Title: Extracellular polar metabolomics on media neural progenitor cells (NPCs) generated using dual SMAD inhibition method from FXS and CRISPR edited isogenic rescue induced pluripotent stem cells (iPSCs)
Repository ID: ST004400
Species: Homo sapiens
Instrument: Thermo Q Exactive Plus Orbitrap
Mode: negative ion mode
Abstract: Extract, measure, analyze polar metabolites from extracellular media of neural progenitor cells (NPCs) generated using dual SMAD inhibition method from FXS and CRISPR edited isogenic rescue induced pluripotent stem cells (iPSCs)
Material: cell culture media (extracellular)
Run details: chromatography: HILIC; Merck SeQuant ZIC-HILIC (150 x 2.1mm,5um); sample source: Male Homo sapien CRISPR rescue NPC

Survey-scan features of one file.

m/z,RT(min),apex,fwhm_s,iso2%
94.982,5.18,1.1e5,10,-
90.029,5.18,9.5e4,13,-
407.902,5.18,6.1e4,53,-
346.923,5.18,7.4e4,14,-
186.045,5.20,4.0e5,13,-
83.012,5.20,2.5e5,129,-
94.992,5.20,1.8e5,17,-
74.992,5.20,1.6e5,43,-
136.998,5.20,9.4e4,14,-
273.111,5.20,6.6e4,7,-
107.024,5.23,7.1e5,9,-
162.066,5.23,6.0e5,9,-
144.056,5.23,5.8e5,21,-
189.077,5.23,5.6e5,23,-
108.038,5.23,3.8e5,23,-
214.073,5.23,3.8e5,37,-
133.040,5.23,3.6e5,46,-
158.046,5.23,3.2e5,46,-
196.062,5.23,3.1e5,9,-
201.078,5.23,2.9e5,39,-
304.053,5.23,2.7e5,7,7
120.019,5.23,2.4e5,9,-
148.062,5.23,2.3e5,73,-
169.051,5.23,2.3e5,9,-
158.071,5.23,2.1e5,10,-
199.062,5.23,2.1e5,7,-
155.035,5.23,2.0e5,7,-
178.061,5.23,1.8e5,26,-
205.072,5.23,1.8e5,9,-
162.030,5.23,1.7e5,19,-
283.164,5.23,1.5e5,6,-
142.040,5.23,1.5e5,20,-
182.046,5.23,1.3e5,13,-
212.057,5.23,1.3e5,11,-
172.070,5.23,1.3e5,9,-
219.088,5.23,1.3e5,6,-
172.051,5.23,1.3e5,17,-
197.082,5.23,1.2e5,7,-
115.029,5.23,1.2e5,19,-
108.032,5.23,1.2e5,13,-
95.060,5.23,1.1e5,13,-
190.061,5.23,1.1e5,26,-
149.071,5.23,1.1e5,6,-
187.073,5.23,1.0e5,10,-
180.077,5.23,9.6e4,7,-
215.056,5.23,9.0e4,13,-
226.084,5.23,8.3e4,17,-
187.081,5.23,7.0e4,7,-
221.067,5.23,6.4e4,6,-
231.100,5.23,7.6e4,13,-
150.066,5.25,7.5e5,10,-
108.019,5.25,5.8e5,9,-
110.035,5.25,5.6e5,10,-
98.023,5.25,4.8e5,127,-
173.082,5.25,4.3e5,9,-
190.073,5.25,3.6e5,10,-
94.029,5.25,3.4e5,87,-
76.003,5.25,3.1e5,7,-
103.039,5.25,2.9e5,47,-
200.093,5.25,2.8e5,39,-
164.046,5.25,2.8e5,9,-
97.039,5.25,2.5e5,9,-
135.066,5.25,2.5e5,10,-
152.045,5.25,2.4e5,9,-
162.078,5.25,2.2e5,10,-
193.072,5.25,2.1e5,125,-
188.093,5.25,1.8e5,7,-
203.093,5.25,1.7e5,10,-
153.029,5.25,1.6e5,46,-
188.045,5.25,1.4e5,13,-
140.045,5.25,1.4e5,10,-
137.046,5.25,1.4e5,7,-
100.003,5.25,1.3e5,13,-
97.003,5.25,1.3e5,6,-
98.035,5.25,1.3e5,7,-
104.024,5.25,1.2e5,6,-
215.093,5.25,1.2e5,9,-
79.029,5.25,1.2e5,6,-
314.931,5.25,1.2e5,9,-
122.071,5.25,1.1e5,6,-
126.019,5.25,1.1e5,16,-
94.040,5.25,1.1e5,13,-
151.039,5.25,1.1e5,18,-
137.071,5.25,1.1e5,9,-
146.045,5.25,9.7e4,30,-
96.044,5.25,9.3e4,14,-
181.051,5.25,9.3e4,7,-
165.041,5.25,8.9e4,7,-
149.082,5.25,8.9e4,6,-
141.029,5.25,8.4e4,7,-
234.099,5.25,7.5e4,19,-
154.086,5.25,7.4e4,10,-
168.041,5.25,7.1e4,6,-
149.054,5.25,7.0e4,7,-
182.056,5.25,7.0e4,6,-
283.131,5.25,6.0e4,4,-
186.066,5.25,5.9e4,6,-
313.931,5.28,6.6e5,7,-
191.057,5.28,2.2e5,10,-
102.055,5.28,2.1e5,127,-
